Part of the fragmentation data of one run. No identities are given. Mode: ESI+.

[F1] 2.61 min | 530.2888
{"ions": {"229.1543": 999, "155.0784": 340, "383.2264": 244, "286.1730": 208, "217.1310": 203, "127.0850": 187, "230.1525": 165, "120.0817": 87, "245.1250": 62, "156.0855": 60}}

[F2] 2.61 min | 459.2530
{"ions": {"263.1395": 999, "360.1908": 481, "169.1287": 300, "197.1279": 119, "264.1404": 101, "98.0629": 83, "361.1976": 73, "265.1395": 58, "364.2154": 47, "195.1090": 44}}

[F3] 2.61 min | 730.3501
{"ions": {"244.1646": 999, "730.3591": 578, "340.1329": 376, "217.1312": 359, "226.1506": 204, "245.1606": 144, "488.2876": 140, "147.1117": 99, "218.1352": 85, "489.2865": 75}}

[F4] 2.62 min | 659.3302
{"ions": {"344.1797": 999, "169.0965": 323, "227.1018": 310, "345.1814": 160, "141.1019": 155, "199.1076": 133, "491.2504": 129, "316.1631": 92, "217.1338": 92, "229.1168": 87}}

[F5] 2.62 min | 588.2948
{"ions": {"227.0999": 999, "344.1848": 445, "217.1342": 343, "345.1806": 307, "199.1076": 192, "247.1266": 183, "245.1161": 140, "120.0818": 124, "229.1315": 115, "326.1667": 94}}

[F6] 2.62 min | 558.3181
{"ions": {"360.1917": 999, "263.1399": 852, "264.1414": 147, "361.1982": 134, "211.1477": 72, "171.1471": 70, "195.1088": 68, "229.1523": 58, "199.1397": 53, "167.1102": 44}}

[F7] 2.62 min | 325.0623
{"ions": {"146.0265": 999, "190.0320": 858, "172.0405": 420, "180.0435": 275, "191.0309": 201, "88.0207": 145, "176.0262": 141, "70.0673": 138, "212.0537": 138, "285.1286": 138}}

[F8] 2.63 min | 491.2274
{"ions": {"245.1275": 999, "217.1335": 951, "263.1365": 865, "376.1700": 747, "229.0949": 512, "201.1033": 473, "104.0477": 291, "378.1741": 218, "181.0964": 215, "377.1639": 196}}

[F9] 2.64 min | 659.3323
{"ions": {"344.1818": 999, "169.0956": 369, "227.1020": 369, "141.1010": 237, "345.1841": 196, "199.1063": 184, "229.1167": 133, "316.1645": 120, "491.2454": 119, "217.1323": 114}}

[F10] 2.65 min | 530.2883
{"ions": {"229.1529": 999, "155.0802": 265, "127.0855": 157, "383.2277": 130, "245.1258": 109, "230.1562": 108, "217.1317": 86, "286.1736": 68, "120.0832": 66, "302.1483": 66}}

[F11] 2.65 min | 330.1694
{"ions": {"169.0962": 999, "217.1329": 807, "298.1561": 762, "270.1605": 563, "141.0993": 506, "120.0804": 455, "70.0660": 423, "245.1273": 407, "218.1323": 282, "84.0483": 279}}

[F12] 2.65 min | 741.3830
{"ions": {"230.1134": 999, "512.2852": 489, "741.3907": 449, "337.2222": 388, "183.1480": 324, "217.1336": 310, "365.2171": 296, "484.2958": 274, "155.0796": 237, "252.1360": 221}}

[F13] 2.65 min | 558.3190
{"ions": {"263.1369": 999, "360.1924": 996, "361.1937": 254, "171.1479": 117, "264.1401": 106, "195.1102": 101, "199.1449": 77, "327.2045": 64, "167.1171": 60, "211.1452": 58}}

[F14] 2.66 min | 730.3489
{"ions": {"244.1650": 999, "730.3501": 481, "488.2853": 383, "226.1499": 267, "217.1325": 236, "340.1378": 236, "147.1127": 180, "129.1018": 149, "391.2238": 128, "167.0774": 116}}

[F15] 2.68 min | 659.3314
{"ions": {"344.1811": 999, "169.0962": 367, "227.1021": 305, "199.1066": 178, "141.1014": 165, "229.1202": 144, "245.1255": 133, "345.1825": 132, "217.1325": 117, "316.1618": 117}}

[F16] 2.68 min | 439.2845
{"ions": {"183.1487": 999, "211.1431": 606, "229.1542": 282, "326.2039": 206, "327.2097": 116, "86.0974": 92, "212.1498": 91, "184.1492": 70, "116.0682": 62, "70.0678": 56}}

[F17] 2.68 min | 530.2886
{"ions": {"229.1532": 999, "155.0790": 239, "217.1334": 176, "286.1753": 163, "127.0858": 116, "383.2320": 94, "230.1566": 87, "302.1485": 51, "70.0674": 50, "284.1435": 46}}

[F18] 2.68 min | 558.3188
{"ions": {"263.1382": 999, "360.1897": 972, "361.1953": 230, "264.1403": 115, "229.1534": 87, "195.1136": 69, "70.0633": 56, "199.1422": 52, "166.0821": 50, "171.1452": 47}}

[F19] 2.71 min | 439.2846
{"ions": {"211.1437": 999, "183.1471": 771, "229.1535": 672, "326.2082": 421, "327.2104": 131, "70.0647": 111, "86.0957": 97, "212.1435": 80, "116.0695": 78, "197.1625": 72}}

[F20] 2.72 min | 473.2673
{"ions": {"229.1526": 999, "217.1328": 447, "376.2235": 108, "230.1562": 106, "245.1217": 80, "263.1351": 76, "165.0978": 66, "360.1858": 61, "433.2027": 57, "231.1564": 55}}

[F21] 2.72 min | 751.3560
{"ions": {"263.1370": 999, "489.2319": 723, "326.1722": 355, "490.2405": 306, "360.1855": 243, "342.1789": 224, "298.1692": 175, "166.0865": 170, "197.1312": 166, "262.1273": 163}}

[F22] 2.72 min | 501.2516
{"ions": {"230.1119": 999, "365.2175": 385, "337.2200": 370, "261.1232": 238, "213.0817": 234, "252.1402": 211, "314.1842": 200, "155.0825": 189, "233.1298": 185, "116.0719": 177}}

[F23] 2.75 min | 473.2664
{"ions": {"229.1514": 999, "217.1323": 542, "247.0457": 196, "227.0978": 145, "263.1419": 124, "310.1745": 111, "400.0960": 98, "86.0940": 93, "98.0630": 93, "164.0823": 93}}

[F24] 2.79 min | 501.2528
{"ions": {"230.1110": 999, "337.2223": 439, "213.0862": 360, "261.1281": 305, "155.0770": 280, "245.1270": 258, "233.1311": 256, "252.1346": 233, "217.1316": 210, "204.1388": 179}}

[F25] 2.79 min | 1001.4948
{"ions": {"337.2257": 999, "365.2134": 653, "230.1136": 623, "594.3236": 406, "1001.5003": 406, "233.1295": 385, "366.2148": 284, "252.1343": 275, "183.1496": 249, "484.2922": 241}}

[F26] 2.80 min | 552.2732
{"ions": {"229.1530": 999, "552.2723": 518, "439.1902": 454, "211.1421": 299, "183.1511": 260, "342.1439": 217, "440.1955": 215, "325.1291": 101, "309.1869": 93, "476.2085": 89}}

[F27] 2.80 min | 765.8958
{"ions": {"229.1531": 999, "155.0785": 208, "594.3297": 136, "531.3004": 120, "302.1524": 106, "530.2955": 100, "230.1166": 86, "233.1264": 85, "127.0867": 79, "274.1420": 75}}

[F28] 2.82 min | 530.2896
{"ions": {"229.1542": 999, "155.0809": 308, "127.0863": 259, "230.1576": 116, "70.0645": 76, "284.1374": 71}}

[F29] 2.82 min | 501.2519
{"ions": {"230.1106": 999, "184.0739": 488, "155.0795": 386, "337.2218": 386, "217.1310": 330, "70.0667": 298, "183.1519": 298, "252.1308": 278, "183.0894": 265, "233.1260": 265}}

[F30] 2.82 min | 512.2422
{"ions": {"136.0748": 999, "217.1315": 307, "229.1525": 200, "233.1308": 181, "230.1819": 161, "148.0671": 154, "169.0936": 150, "502.2709": 150, "137.0791": 146, "167.0278": 138}}

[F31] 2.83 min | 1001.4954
{"ions": {"337.2227": 999, "365.2224": 884, "594.3277": 729, "261.1193": 465, "230.1149": 425, "1001.5090": 336, "252.1353": 327, "233.1272": 293, "366.2224": 261, "245.1226": 235}}

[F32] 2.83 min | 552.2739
{"ions": {"229.1527": 999, "183.1474": 346, "211.1461": 306, "439.1829": 250, "342.1425": 212, "324.2204": 169, "440.2124": 161, "326.1938": 134, "226.1477": 129, "296.1386": 118}}

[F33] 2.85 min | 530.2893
{"ions": {"229.1535": 999, "155.0792": 334, "127.0861": 206, "230.1574": 142, "284.1366": 53}}

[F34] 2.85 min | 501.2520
{"ions": {"230.1104": 999, "337.2216": 624, "229.0995": 303, "261.1221": 256, "155.0793": 247, "365.2187": 247, "233.1192": 240, "183.1527": 212, "213.0853": 203, "231.1075": 203}}

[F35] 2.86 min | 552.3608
{"ions": {"229.1543": 999, "211.1424": 355, "439.1938": 184, "183.1518": 145, "184.1423": 128, "230.1548": 117, "306.2046": 108, "324.2269": 106, "212.1466": 104, "195.0978": 91}}

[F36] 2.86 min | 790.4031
{"ions": {"383.2268": 999, "229.1496": 520, "286.1737": 429, "530.2983": 371, "261.1245": 311, "233.1265": 270, "183.1471": 193, "337.2336": 182, "384.2297": 182, "136.0736": 146}}

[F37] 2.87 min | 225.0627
{"ions": {"179.0594": 999, "207.0557": 363, "197.0686": 117, "170.0565": 87, "208.0576": 87, "180.0557": 82, "181.0768": 73, "184.0567": 69, "172.0573": 65, "153.0450": 61}}

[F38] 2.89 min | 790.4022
{"ions": {"383.2260": 999, "229.1560": 648, "286.1722": 275, "790.4122": 267, "384.2270": 232, "155.0780": 223, "233.1273": 216, "261.1218": 194, "530.2925": 181, "120.0815": 146}}

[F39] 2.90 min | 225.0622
{"ions": {"179.0586": 999, "207.0543": 822, "180.0638": 309, "225.0660": 279, "152.0471": 141, "181.0728": 112, "197.0776": 98, "170.0565": 80, "128.0538": 78, "163.1053": 72}}

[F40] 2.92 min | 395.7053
{"ions": {"217.1352": 999, "120.0789": 350, "229.1537": 336, "245.1340": 279, "119.0503": 262, "155.0797": 262, "261.1227": 230, "302.1535": 222, "233.1251": 211, "136.0747": 208}}

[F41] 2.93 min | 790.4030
{"ions": {"383.2278": 999, "229.1526": 545, "384.2307": 260, "233.1276": 238, "286.1773": 209, "261.1230": 174, "217.1314": 137, "136.0741": 134, "155.0798": 121, "530.3033": 100}}

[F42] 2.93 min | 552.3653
{"ions": {"229.1520": 999, "211.1421": 400, "183.1493": 250, "230.1496": 119, "324.2254": 110, "342.2358": 75, "70.0667": 52, "184.1493": 44, "212.1437": 44, "86.0950": 41}}

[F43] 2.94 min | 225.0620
{"ions": {"179.0580": 999, "180.0639": 260, "207.0513": 228, "197.0680": 107, "181.0711": 72, "225.0635": 72, "208.0656": 62, "130.0376": 52, "171.0470": 43, "184.0566": 43}}

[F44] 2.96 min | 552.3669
{"ions": {"229.1525": 999, "211.1439": 482, "183.1488": 464, "230.1600": 104, "324.2248": 98, "212.1492": 71, "86.0939": 46}}

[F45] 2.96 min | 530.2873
{"ions": {"229.1531": 999, "155.0838": 338, "127.0818": 150, "230.1572": 97, "302.1553": 89, "266.0943": 79, "346.1290": 73, "156.0790": 71, "399.1910": 71, "236.0992": 69}}

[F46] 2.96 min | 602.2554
{"ions": {"217.1316": 999, "245.1253": 403, "218.1372": 194, "167.0804": 177, "312.1346": 177, "263.1429": 156, "229.1487": 152, "360.1892": 142, "341.1309": 133, "340.1373": 125}}

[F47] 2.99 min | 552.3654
{"ions": {"229.1535": 999, "211.1429": 374, "183.1482": 225, "70.0651": 96, "324.2237": 88, "230.1557": 80, "212.1401": 79, "342.2420": 57, "421.2769": 55, "147.0762": 50}}

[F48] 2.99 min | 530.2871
{"ions": {"229.1565": 999, "70.0643": 199, "155.0813": 190, "230.1580": 131, "127.0879": 129, "360.8573": 120, "86.0940": 112, "183.1556": 109, "272.1070": 101, "479.2049": 92}}

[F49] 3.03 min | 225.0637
{"ions": {"179.0582": 999, "207.0541": 421, "225.0666": 193, "180.0622": 128, "152.0437": 105, "181.0692": 91, "170.0588": 65, "197.0770": 49, "178.0297": 46}}

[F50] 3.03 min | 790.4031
{"ions": {"383.2267": 999, "229.1548": 545, "286.1725": 218, "155.0783": 186, "261.1220": 184, "384.2342": 170, "136.0750": 144, "530.2925": 129, "449.2149": 107, "574.2703": 100}}

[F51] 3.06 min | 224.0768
{"ions": {"179.0598": 999, "207.0536": 397, "180.0612": 201, "208.0598": 70, "209.0573": 63, "171.0592": 53, "153.0413": 49, "178.0279": 48, "197.0828": 44}}

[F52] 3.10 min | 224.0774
{"ions": {"179.0585": 999, "207.0559": 269, "180.0640": 145, "152.0471": 76, "197.0727": 68, "208.0602": 64, "181.0752": 57, "153.0448": 41}}

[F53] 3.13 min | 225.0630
{"ions": {"179.0596": 999, "207.0545": 255, "180.0598": 222, "197.0720": 112, "225.0639": 86, "128.0466": 56, "178.0278": 56, "152.0508": 49, "171.0603": 48}}

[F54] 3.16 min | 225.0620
{"ions": {"179.0588": 999, "180.0632": 276, "225.0633": 144, "207.0540": 132, "171.0534": 58, "170.0585": 47, "178.0289": 46, "208.0609": 46, "159.0605": 45, "120.0400": 45}}

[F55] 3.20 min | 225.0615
{"ions": {"179.0582": 999, "180.0661": 190, "207.0577": 164, "225.0639": 66, "178.0317": 64, "152.0509": 61, "208.0583": 51, "181.0733": 42}}

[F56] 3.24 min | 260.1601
{"ions": {"175.0635": 999, "159.0643": 992, "198.0900": 345, "188.0697": 302, "243.0447": 246, "192.1426": 239, "173.0788": 225, "176.0600": 225, "242.1413": 225, "218.9291": 211}}

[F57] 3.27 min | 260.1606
{"ions": {"260.1635": 999, "159.0681": 435, "175.0602": 166, "146.0574": 159, "172.0775": 153, "186.0945": 148, "147.0701": 120, "162.0487": 84, "176.0600": 78, "163.0483": 71}}

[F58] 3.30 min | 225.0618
{"ions": {"179.0595": 999, "207.0522": 611, "180.0631": 237, "171.0543": 165, "152.0488": 118, "225.0637": 116, "197.0702": 68, "170.0604": 58, "130.0414": 52}}

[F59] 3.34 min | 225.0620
{"ions": {"179.0597": 999, "207.0559": 325, "180.0635": 225, "152.0472": 108, "225.0611": 106, "197.0710": 65, "208.0573": 60, "171.0553": 49, "170.0604": 48, "153.0529": 41}}

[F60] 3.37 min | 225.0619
{"ions": {"179.0595": 999, "180.0638": 350, "207.0545": 256, "225.0630": 202, "208.0606": 93, "152.0462": 82, "212.0537": 66, "171.0575": 55, "197.0681": 46}}

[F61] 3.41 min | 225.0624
{"ions": {"179.0603": 999, "207.0544": 348, "180.0637": 227, "225.0662": 173, "197.0714": 128, "152.0494": 84, "208.0592": 60, "170.0604": 46, "153.0458": 43}}

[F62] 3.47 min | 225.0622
{"ions": {"179.0578": 999, "180.0662": 460, "207.0536": 219, "225.0644": 167, "152.0481": 59, "181.0757": 59, "197.0679": 42, "153.0506": 40}}

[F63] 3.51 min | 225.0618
{"ions": {"179.0597": 999, "180.0665": 566, "207.0546": 375, "225.0640": 214, "208.0532": 124, "197.0658": 103, "152.0508": 84, "212.0616": 84, "181.0742": 73, "171.0589": 69}}

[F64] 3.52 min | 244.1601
{"ions": {"159.0672": 999, "184.0753": 491, "172.0750": 269, "185.0817": 260, "158.0571": 235, "174.0697": 155, "171.0637": 151, "160.0722": 147, "198.1259": 143, "186.0827": 139}}

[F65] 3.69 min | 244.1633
{"ions": {"159.0672": 999, "172.0783": 455, "184.0723": 351, "174.0527": 232, "158.0570": 174, "146.0650": 159, "160.0680": 153, "92.0116": 141, "186.0882": 131, "242.1472": 131}}

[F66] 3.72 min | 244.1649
{"ions": {"159.0668": 999, "172.0735": 525, "160.0702": 309, "184.0786": 231, "185.0810": 165, "173.0797": 163, "242.1498": 151, "186.0466": 134, "146.0601": 114, "174.0916": 78}}

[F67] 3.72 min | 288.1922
{"ions": {"270.1852": 999, "159.0678": 254, "184.0739": 136, "271.1873": 124, "172.0711": 100, "288.1933": 73, "286.1805": 72, "158.0569": 50, "200.1073": 44}}

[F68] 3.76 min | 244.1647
{"ions": {"159.0685": 999, "172.0750": 348, "242.1523": 299, "185.0788": 260, "160.0708": 233, "184.0725": 187, "173.0816": 174, "175.0577": 150, "146.0576": 135, "186.0915": 125}}

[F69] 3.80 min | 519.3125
{"ions": {"260.1622": 999, "261.1702": 600, "258.1587": 209, "244.1791": 132, "292.1462": 98, "242.1554": 92, "262.1788": 77, "349.0647": 77, "369.1381": 77, "162.0630": 71}}

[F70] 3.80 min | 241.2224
{"ions": {"159.0686": 999, "184.0728": 976, "185.0815": 870, "168.0814": 435, "172.0732": 310, "173.0790": 266, "202.0844": 168, "189.0541": 165, "130.0669": 137, "199.0603": 137}}

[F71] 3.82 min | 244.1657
{"ions": {"244.1684": 999, "159.0660": 360, "172.0736": 196, "242.1503": 92, "184.0743": 79, "185.0810": 52, "160.0702": 49, "175.0620": 48, "173.0798": 24, "168.0782": 17}}

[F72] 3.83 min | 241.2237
{"ions": {"159.0685": 999, "172.0765": 372, "184.0751": 354, "185.0822": 155, "168.0816": 73, "212.1001": 70, "158.0556": 63, "118.0648": 43, "197.1581": 41}}

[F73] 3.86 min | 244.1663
{"ions": {"244.1694": 999, "159.0670": 321, "172.0745": 154, "160.0702": 35, "184.0750": 35, "242.1474": 33, "185.0782": 25, "186.0578": 16}}

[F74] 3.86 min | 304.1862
{"ions": {"286.1803": 999, "198.0917": 208, "159.0650": 182, "176.0691": 174, "287.1810": 165, "184.0748": 96, "158.0561": 92, "146.0571": 91, "199.0945": 83, "288.1763": 72}}

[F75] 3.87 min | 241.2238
{"ions": {"159.0651": 999, "172.0740": 620, "184.0748": 303, "185.0834": 172, "173.0819": 152, "198.0986": 145, "130.0592": 110, "168.0836": 110, "183.0891": 100, "158.0568": 96}}

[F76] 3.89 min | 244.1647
{"ions": {"244.1684": 999, "159.0669": 816, "172.0745": 268, "184.0750": 141, "242.1464": 119, "185.0794": 95, "186.0519": 90, "175.0630": 86, "160.0705": 79, "158.0568": 45}}

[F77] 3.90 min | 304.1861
{"ions": {"286.1790": 999, "287.1737": 320, "198.0928": 274, "304.1846": 250, "162.0550": 190, "158.0625": 166, "184.0700": 166, "177.0675": 136, "176.0596": 117, "146.0494": 103}}

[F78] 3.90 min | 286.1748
{"ions": {"286.1770": 999, "184.0787": 340, "159.0684": 325, "198.0897": 226, "160.0730": 209, "185.0810": 192, "270.1852": 181, "172.0735": 159, "176.0742": 147, "186.0569": 130}}

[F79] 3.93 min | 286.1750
{"ions": {"286.1770": 999, "184.0722": 394, "198.0886": 331, "159.0683": 216, "185.0842": 153, "186.0578": 147, "172.0748": 143, "188.0670": 127, "160.0723": 117, "199.0925": 115}}

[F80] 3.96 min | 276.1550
{"ions": {"175.0610": 999, "274.1773": 567, "176.0684": 240, "159.0640": 217, "147.0682": 135, "202.0883": 110, "178.0446": 94, "162.0497": 89, "189.0773": 80, "105.0307": 78}}

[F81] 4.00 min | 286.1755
{"ions": {"286.1790": 999, "184.0762": 377, "198.0912": 200, "159.0680": 141, "185.0786": 132, "201.0776": 105, "183.0690": 101, "175.0598": 86, "172.0744": 85, "268.1671": 83}}

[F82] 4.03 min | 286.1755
{"ions": {"286.1790": 999, "198.0889": 384, "184.0719": 287, "183.0664": 192, "172.0736": 172, "159.0657": 160, "186.0528": 149, "158.0570": 137, "199.0973": 118, "174.0586": 103}}

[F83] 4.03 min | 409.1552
{"ions": {"319.2313": 999, "289.1138": 892, "300.9928": 829, "201.0162": 786, "251.1097": 722, "136.0734": 638, "245.1158": 616, "313.0997": 616, "231.0335": 468, "200.0143": 446}}

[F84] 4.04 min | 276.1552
{"ions": {"175.0615": 999, "274.1784": 900, "276.1585": 222, "146.0573": 189, "147.0681": 176, "188.0674": 169, "159.0674": 114, "173.0786": 108, "172.0738": 106, "200.1102": 101}}

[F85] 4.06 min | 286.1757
{"ions": {"286.1788": 999, "159.0669": 474, "184.0741": 448, "172.0741": 394, "198.0869": 298, "183.0660": 194, "158.0585": 166, "199.0932": 165, "200.0769": 159, "185.0803": 135}}

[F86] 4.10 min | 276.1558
{"ions": {"175.0598": 999, "274.1813": 695, "172.0748": 237, "146.0601": 234, "159.0677": 220, "176.0685": 165, "202.0857": 165, "147.0616": 163, "188.0700": 160, "178.0479": 115}}

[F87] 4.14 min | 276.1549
{"ions": {"175.0613": 999, "274.1825": 753, "159.0660": 303, "172.0759": 207, "188.0701": 205, "202.0844": 175, "176.0651": 170, "186.0916": 147, "160.0704": 145, "147.0656": 103}}

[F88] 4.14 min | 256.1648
{"ions": {"175.0619": 999, "186.0558": 518, "159.0671": 300, "184.0676": 191, "172.0775": 181, "146.0581": 163, "147.0664": 163, "188.0737": 141, "200.9443": 87, "200.0844": 75}}

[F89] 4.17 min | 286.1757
{"ions": {"286.1784": 999, "159.0669": 767, "184.0755": 622, "198.0915": 403, "186.0838": 243, "172.0770": 198, "185.0808": 195, "158.0587": 184, "175.0625": 179, "183.0634": 178}}

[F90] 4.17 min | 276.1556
{"ions": {"175.0620": 999, "274.1791": 586, "159.0670": 198, "188.0700": 173, "202.0841": 168, "186.0914": 130, "172.0750": 114, "146.0591": 109, "162.0528": 95, "147.0650": 68}}

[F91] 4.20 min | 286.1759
{"ions": {"286.1785": 999, "159.0665": 701, "198.0894": 522, "184.0758": 404, "162.0536": 294, "158.0580": 266, "172.0743": 226, "183.0665": 151, "175.0616": 140, "186.0854": 134}}

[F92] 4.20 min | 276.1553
{"ions": {"175.0619": 999, "276.1585": 383, "274.1785": 299, "188.0685": 239, "147.0665": 181, "202.0860": 145, "146.0599": 112, "176.0646": 75, "189.0757": 55, "186.0874": 53}}

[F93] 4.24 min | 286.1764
{"ions": {"286.1788": 999, "198.0892": 850, "159.0664": 846, "184.0732": 577, "172.0739": 389, "183.0661": 277, "162.0523": 223, "185.0804": 217, "158.0595": 172, "212.1051": 145}}

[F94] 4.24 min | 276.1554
{"ions": {"175.0633": 999, "274.1787": 718, "188.0689": 286, "276.1592": 273, "159.0662": 195, "147.0668": 192, "202.0826": 188, "189.0740": 120, "176.0655": 115, "178.0535": 94}}

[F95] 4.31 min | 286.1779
{"ions": {"286.1800": 999, "198.0898": 666, "184.0747": 639, "159.0660": 360, "158.0582": 186, "183.0671": 183, "172.0748": 180, "185.0799": 142, "162.0541": 126, "199.0940": 121}}

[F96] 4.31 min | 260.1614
{"ions": {"260.1643": 999, "175.0618": 572, "186.0537": 159, "147.0678": 126, "146.0588": 100, "188.0697": 94, "258.1471": 92, "176.0662": 79, "189.0734": 39}}

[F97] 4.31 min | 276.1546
{"ions": {"175.0611": 999, "274.1820": 729, "188.0670": 500, "273.2005": 330, "276.1577": 288, "147.0687": 232, "159.0640": 140, "174.0477": 131, "258.1504": 120, "189.0731": 111}}

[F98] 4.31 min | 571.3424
{"ions": {"286.1778": 999, "287.1843": 192, "288.1934": 153}}

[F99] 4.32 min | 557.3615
{"ions": {"270.1843": 999, "286.1796": 799, "272.2007": 440, "287.1773": 405, "271.1873": 302, "288.1825": 130, "273.1977": 118, "419.7749": 101, "199.0868": 87, "450.9583": 85}}

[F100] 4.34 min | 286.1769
{"ions": {"286.1801": 999, "159.0668": 592, "184.0738": 548, "198.0890": 501, "172.0740": 303, "175.0621": 217, "183.0659": 187, "186.0860": 174, "158.0592": 126, "185.0816": 121}}

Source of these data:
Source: Pseudomonas aeruginosa
Acquired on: microTOF LC
Extract: ethyl acetate/methanol
Genotype: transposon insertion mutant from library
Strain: PA14
Title: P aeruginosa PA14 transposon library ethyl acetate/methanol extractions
